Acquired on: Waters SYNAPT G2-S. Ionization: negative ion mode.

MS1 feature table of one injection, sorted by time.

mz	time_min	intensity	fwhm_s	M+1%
232.925	17.33	1.2e2	1	-
232.976	17.34	1.7e2	7	-
208.935	17.36	6.4e1	1	-
154.951	17.38	1.7e2	2	-
59.017	17.38	1.5e2	2	-
232.976	17.38	1.8e2	5	-
284.266	17.39	1.5e2	1	-
218.007	17.40	1.7e2	2	-
82.957	17.45	1.2e2	8	-
84.954	17.47	6.9e1	2	-
218.007	17.48	1.4e2	2	-
92.931	17.51	8.6e1	3	-
232.927	17.52	1.4e2	2	-
118.972	17.52	1.2e2	2	-
218.008	17.54	1.5e2	2	-
183.067	17.56	1.7e2	2	-
82.957	17.57	1.3e2	1	-
59.017	17.59	1.2e2	2	-
218.007	17.60	1.1e2	4	-
174.994	17.61	1.4e2	3	-
84.953	17.63	8.9e1	3	-
173.015	17.63	9.4e1	3	-
59.017	17.67	1.4e2	3	-
183.067	17.71	1.1e2	2	-
208.936	17.71	1.0e2	3	-
116.975	17.71	1.6e2	5	-
220.995	17.72	1.2e2	1	-
223.028	17.76	1.7e2	5	-
284.267	17.76	1.0e2	2	-
173.014	17.76	9.5e1	2	-
154.949	17.76	1.7e2	4	-
201.026	17.76	1.2e2	2	-
218.008	17.80	1.6e2	3	-
201.027	17.83	9.6e1	2	-
116.976	17.83	1.5e2	3	-
183.069	17.84	9.8e1	3	-
82.957	17.90	1.8e2	8	-
183.067	17.95	1.7e2	2	-
232.977	17.97	1.4e2	2	-
232.924	17.98	1.3e2	2	-
116.975	17.99	1.7e2	8	-
201.027	18.01	1.5e2	1	-
232.976	18.01	1.5e2	2	-
284.265	18.02	8.1e1	4	-
59.016	18.04	1.2e2	2	-
92.931	18.07	1.5e2	4	-
223.028	18.11	1.7e2	4	-
59.016	18.15	1.6e2	4	-
223.029	18.15	1.5e2	2	-
232.975	18.15	1.8e2	3	-
218.008	18.16	1.7e2	1	-
218.007	18.19	1.5e2	2	-
154.950	18.20	1.6e2	1	-
183.068	18.20	1.4e2	2	-
201.026	18.21	9.8e1	3	-
173.013	18.22	8.8e1	1	-
59.017	18.26	1.7e2	6	-
218.005	18.26	1.1e2	3	-
374.987	18.27	1.2e2	2	-
174.995	18.28	1.7e2	1	-
201.027	18.28	8.6e1	2	-
183.067	18.30	1.1e2	2	-
173.013	18.34	9.9e1	2	-
201.027	18.35	1.7e2	1	-
116.975	18.35	1.4e2	4	-
223.029	18.35	7.6e1	1	-
173.013	18.39	1.1e2	2	-
201.026	18.42	1.2e2	1	-
116.974	18.43	1.1e2	4	-
232.975	18.45	1.5e2	2	-
183.067	18.45	1.5e2	2	-
223.029	18.47	9.1e1	2	-
59.017	18.50	1.5e2	3	-
232.924	18.50	1.1e2	2	-
232.975	18.51	1.3e2	3	-
232.978	18.57	1.8e2	2	-
59.017	18.59	1.5e2	1	-
116.976	18.60	1.6e2	3	-
218.009	18.61	1.3e2	3	-
223.028	18.62	1.1e2	2	-
174.994	18.63	9.7e1	2	-
232.926	18.65	1.5e2	2	-
201.027	18.65	1.2e2	1	-
284.265	18.67	1.5e2	1	-
59.017	18.67	1.3e2	2	-
116.975	18.68	1.7e2	1	-
92.931	18.68	9.4e1	2	-
183.069	18.72	7.6e1	2	-
284.267	18.73	1.3e2	6	-
92.932	18.73	1.1e2	2	-
218.007	18.73	1.4e2	4	-
116.976	18.76	1.4e2	3	-
201.027	18.79	1.6e2	2	-
256.237	18.79	1.1e2	1	-
232.977	18.81	1.2e2	2	-
284.268	18.83	1.0e2	2	-
183.068	18.84	9.6e1	2	-
232.927	18.85	1.7e2	4	-
59.017	18.85	1.6e2	6	-
218.008	18.88	1.4e2	1	-
201.028	18.89	1.2e2	2	-
232.979	18.89	1.4e2	2	-
59.016	18.90	1.2e2	2	-
173.016	18.91	1.3e2	2	-
183.069	18.92	1.1e2	2	-
59.017	18.94	1.6e2	1	-
154.951	18.95	1.7e2	2	-
232.974	18.95	1.6e2	1	-
218.011	18.96	1.8e2	3	-
232.978	19.00	1.6e2	6	-
232.927	19.04	1.3e2	1	-
284.269	19.04	1.2e2	2	-
116.975	19.04	1.2e2	2	-
59.017	19.05	1.3e2	3	-
223.030	19.06	1.8e2	3	-
218.008	19.07	1.4e2	2	-
218.010	19.11	8.7e1	1	-
201.028	19.12	9.1e1	2	-
232.926	19.12	1.6e2	3	-
232.978	19.12	1.4e2	4	-
174.994	19.13	1.3e2	2	-
145.054	19.14	1.3e2	2	-
183.069	19.14	1.2e2	1	-
208.937	19.15	1.1e2	2	-
223.030	19.17	1.5e2	3	-
173.016	19.18	1.2e2	3	-
82.958	19.18	1.8e2	7	-
232.976	19.27	1.8e2	2	-
201.029	19.27	1.1e2	1	-
223.031	19.29	9.1e1	2	-
92.932	19.30	1.4e2	2	-
232.926	19.30	1.8e2	3	-
59.017	19.31	8.1e1	2	-
223.028	19.33	1.7e2	2	-
218.009	19.36	1.4e2	3	-
92.931	19.36	1.5e2	3	-
232.926	19.39	1.8e2	11	-
232.977	19.40	1.6e2	5	-
208.938	19.46	1.4e2	2	-
116.976	19.46	9.6e1	2	-
173.017	19.50	1.2e2	2	-
116.976	19.53	1.6e2	1	-
59.017	19.54	9.4e1	2	-
82.958	19.54	1.7e2	5	-
218.008	19.57	1.7e2	3	-
116.976	19.59	1.5e2	4	-
284.270	19.60	1.5e2	1	-
178.054	19.60	8.4e1	1	-
223.029	19.62	1.3e2	4	-
218.008	19.65	1.5e2	3	-
116.975	19.66	9.3e1	2	-
82.958	19.66	1.2e2	3	-
174.995	19.67	8.6e1	1	-
218.008	19.68	1.1e2	1	-
172.961	19.70	1.4e2	2	-
232.976	19.73	1.5e2	2	-
201.028	19.74	9.9e1	2	-
82.957	19.77	1.5e2	4	-
118.972	19.80	1.4e2	1	-
116.976	19.80	1.8e2	2	-
284.269	19.81	1.3e2	1	-
255.237	19.84	1.0e2	3	-
223.031	19.84	9.7e1	3	-
232.976	19.86	1.2e2	3	-
232.924	19.88	1.6e2	3	-
183.066	19.88	1.6e2	2	-
201.027	19.89	1.3e2	4	-
173.015	19.91	1.2e2	2	-
118.973	19.91	9.3e1	2	-
284.266	19.91	1.2e2	2	-
232.926	19.93	1.6e2	2	-
218.007	19.94	1.7e2	2	-
116.975	19.94	1.4e2	9	-
208.936	19.96	1.4e2	2	-
201.028	19.99	1.5e2	2	-
232.975	20.01	1.1e2	1	-
223.030	20.03	1.1e2	2	-
183.069	20.09	1.2e2	1	-
92.932	20.09	1.2e2	3	-
232.976	20.09	1.0e2	5	-
218.006	20.12	1.4e2	1	-
183.068	20.14	1.7e2	1	-
201.029	20.18	8.1e1	2	-
92.931	20.19	1.2e2	1	-
284.266	20.20	9.6e1	1	-
174.995	20.25	1.2e2	2	-
183.068	20.26	1.1e2	2	-
173.015	20.26	1.5e2	2	-
154.950	20.26	1.2e2	2	-
201.028	20.26	1.1e2	4	-
116.976	20.28	1.1e2	4	-
218.007	20.31	1.4e2	8	-
59.017	20.31	1.3e2	4	-
232.977	20.32	1.3e2	6	-
174.995	20.34	1.2e2	4	-
116.975	20.35	9.6e1	2	-
183.067	20.36	1.2e2	2	-
141.022	20.36	1.5e2	2	-
223.029	20.36	9.0e1	2	-
82.957	20.37	1.7e2	3	-
